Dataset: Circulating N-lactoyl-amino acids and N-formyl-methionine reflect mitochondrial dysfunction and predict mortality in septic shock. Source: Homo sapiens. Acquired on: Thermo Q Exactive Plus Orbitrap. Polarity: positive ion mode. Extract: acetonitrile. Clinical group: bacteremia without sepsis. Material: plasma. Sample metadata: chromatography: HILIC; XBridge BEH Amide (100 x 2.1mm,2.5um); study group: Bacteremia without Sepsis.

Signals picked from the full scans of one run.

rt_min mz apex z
6.21 524.952 2.9e5 -
6.21 433.043 2.8e5 -
6.21 93.666 2.4e5 -
6.21 766.927 2.2e5 -
6.21 187.014 1.6e5 -
6.21 80.769 1.4e5 -
6.21 73.238 9.7e4 -
6.23 128.949 8.9e5 -
6.23 785.479 8.6e5 -
6.23 228.022 8.2e5 -
6.23 937.002 7.2e5 -
6.23 838.460 6.1e5 -
6.23 978.003 6.0e5 -
6.23 742.966 5.7e5 -
6.23 84.555 5.0e5 -
6.23 814.499 4.4e5 -
6.23 104.981 4.1e5 -
6.23 87.218 4.1e5 -
6.23 824.969 3.4e5 -
6.23 855.501 3.3e5 -
6.23 973.447 2.8e5 -
6.23 657.414 2.6e5 -
6.23 966.524 2.4e5 -
6.23 436.012 2.2e5 -
6.23 186.966 2.1e5 -
6.23 694.986 1.7e5 -
6.23 829.002 1.5e5 -
6.23 73.551 1.2e5 -
6.25 896.001 8.6e5 -
6.25 715.456 8.5e5 -
6.25 633.453 8.4e5 -
6.25 351.024 8.3e5 -
6.25 786.953 8.2e5 -
6.25 756.458 7.4e5 2
6.25 773.498 7.4e5 -
6.25 433.035 7.3e5 -
6.25 432.979 7.0e5 -
6.25 638.011 6.9e5 -
6.25 861.920 6.9e5 -
6.25 960.963 6.1e5 2
6.25 78.107 6.1e5 -
6.25 105.004 6.0e5 -
6.25 727.436 5.9e5 2
6.25 884.020 5.2e5 -
6.25 269.047 5.1e5 -
6.25 810.915 4.4e5 -
6.25 989.984 4.0e5 -
6.25 896.503 3.8e5 -
6.25 514.967 3.8e5 -
6.25 624.929 3.5e5 -
6.25 802.518 3.5e5 -
6.25 868.955 3.1e5 -
6.25 187.023 3.1e5 -
6.25 554.999 3.0e5 -
6.25 903.422 2.7e5 -
6.25 688.958 2.3e5 -
6.25 96.329 2.1e5 -
6.25 72.220 2.0e5 -
6.25 572.962 1.7e5 -
6.25 89.880 1.7e5 -
6.27 533.908 8.7e5 -
6.27 270.977 8.6e5 -
6.27 87.977 8.4e5 -
6.27 520.919 6.6e5 -
6.27 914.902 6.1e5 -
6.27 684.924 3.9e5 -
6.27 251.952 3.8e5 -
6.27 104.980 3.6e5 -
6.27 482.906 2.2e5 -
6.27 459.947 2.1e5 -
6.27 169.980 2.1e5 -
6.27 378.920 1.7e5 -
6.27 135.003 1.5e5 -
6.29 460.923 4.2e5 -
6.29 356.913 3.5e5 -
6.31 274.910 8.6e5 -
6.31 503.008 8.2e5 -
6.31 627.021 6.4e5 -
6.31 585.011 4.1e5 -
6.31 318.900 3.3e5 -
6.31 296.918 2.4e5 -
6.31 78.956 1.3e5 -
6.32 486.977 7.7e5 -
6.32 441.034 7.1e5 -
6.32 739.036 5.1e5 1
6.32 192.074 4.3e5 -
6.32 244.079 2.3e5 -
6.32 779.028 2.1e5 1
6.32 526.969 1.7e5 -
6.32 592.940 1.5e5 -
6.32 247.004 1.2e5 -
6.32 177.025 8.9e4 -
6.32 928.982 8.7e4 -
6.34 695.072 8.4e5 1
6.34 155.043 5.4e5 -
6.34 717.054 5.4e5 1
6.34 264.119 5.2e5 -
6.34 151.048 3.4e5 -
6.34 353.024 2.9e5 -
6.34 375.005 2.3e5 -
6.34 370.999 1.6e5 -
6.34 396.987 1.4e5 -
6.34 268.101 1.4e5 -
6.34 288.119 1.3e5 -
6.34 222.079 1.2e5 -
6.34 331.110 1.1e5 -
6.34 78.765 1.0e5 -
6.34 367.991 1.0e5 -
6.34 389.973 1.0e5 -
6.34 156.082 1.0e5 -
6.34 367.121 9.8e4 -
6.34 263.055 8.7e4 -
6.34 261.077 8.2e4 -
6.34 98.060 8.1e4 -
6.34 124.024 6.9e4 -
6.34 212.936 6.2e4 -
6.34 987.148 5.5e4 -
6.34 706.063 5.4e4 -
6.34 126.055 5.0e4 -
6.34 259.060 4.8e4 -
6.36 187.071 4.0e5 -
6.36 165.051 3.4e5 -
6.36 346.009 3.2e5 -
6.36 262.081 2.1e5 -
6.36 176.103 1.8e5 -
6.36 159.113 1.6e5 -
6.36 156.070 1.2e5 -
6.36 162.076 1.0e5 -
6.36 260.074 9.3e4 -
6.36 227.063 8.9e4 -
6.36 203.102 7.2e4 -
6.36 285.069 7.0e4 -
6.36 167.048 4.7e4 -
6.36 271.090 4.5e4 -
6.38 376.142 8.7e5 -
6.38 324.149 1.1e5 -
6.38 289.071 7.7e4 -
6.38 88.058 3.3e4 -
6.40 392.116 2.9e5 -
6.40 263.124 1.6e5 -
6.40 318.129 1.4e5 -
6.40 109.060 1.4e5 -
6.40 395.116 1.3e5 -
6.40 204.123 8.5e4 -
6.40 93.045 7.5e4 -
6.40 116.107 7.5e4 -
6.40 317.084 7.5e4 -
6.40 229.154 3.7e4 -
6.40 375.129 3.3e4 -
6.40 334.137 3.3e4 -
6.42 157.074 2.0e5 -
6.42 359.124 1.8e5 1
6.42 95.060 1.5e5 -
6.42 146.117 1.4e5 -
6.42 90.091 1.1e5 -
6.42 82.052 6.4e4 -
6.42 134.117 5.9e4 -
6.42 386.124 5.8e4 -
6.42 501.198 5.6e4 -
6.42 279.044 5.5e4 -
6.42 112.087 5.5e4 -
6.42 145.133 4.1e4 -
6.42 199.180 3.6e4 -
6.42 400.902 3.5e4 -
6.42 301.025 3.5e4 -
6.42 109.076 3.3e4 -
6.42 780.551 3.3e4 -
6.44 162.112 7.0e5 1
6.44 257.074 3.0e5 -
6.44 194.033 2.8e5 -
6.44 124.087 2.6e5 -
6.44 114.066 2.1e5 -
6.44 340.882 2.1e5 -
6.44 257.062 1.5e5 -
6.44 125.071 1.3e5 -
6.44 279.056 1.1e5 -
6.44 430.161 9.3e4 -
6.44 380.874 8.7e4 -
6.44 339.155 8.7e4 -
6.44 349.110 8.1e4 -
6.44 301.038 7.2e4 -
6.44 424.864 7.1e4 -
6.44 446.846 5.7e4 -
6.44 359.181 5.3e4 -
6.44 532.214 5.0e4 -
6.44 89.042 4.8e4 -
6.44 290.884 4.8e4 -
6.44 323.020 4.2e4 -
6.44 151.070 4.0e4 -
6.44 275.072 3.4e4 -
6.47 111.055 2.6e5 1
6.47 337.153 1.4e5 -
6.47 399.127 1.2e5 -
6.47 250.891 1.1e5 -
6.47 184.920 6.6e4 -
6.47 329.030 5.0e4 -
6.47 438.916 3.7e4 -
6.47 266.923 3.3e4 -
6.47 253.090 3.2e4 -
6.49 147.113 1.7e5 -
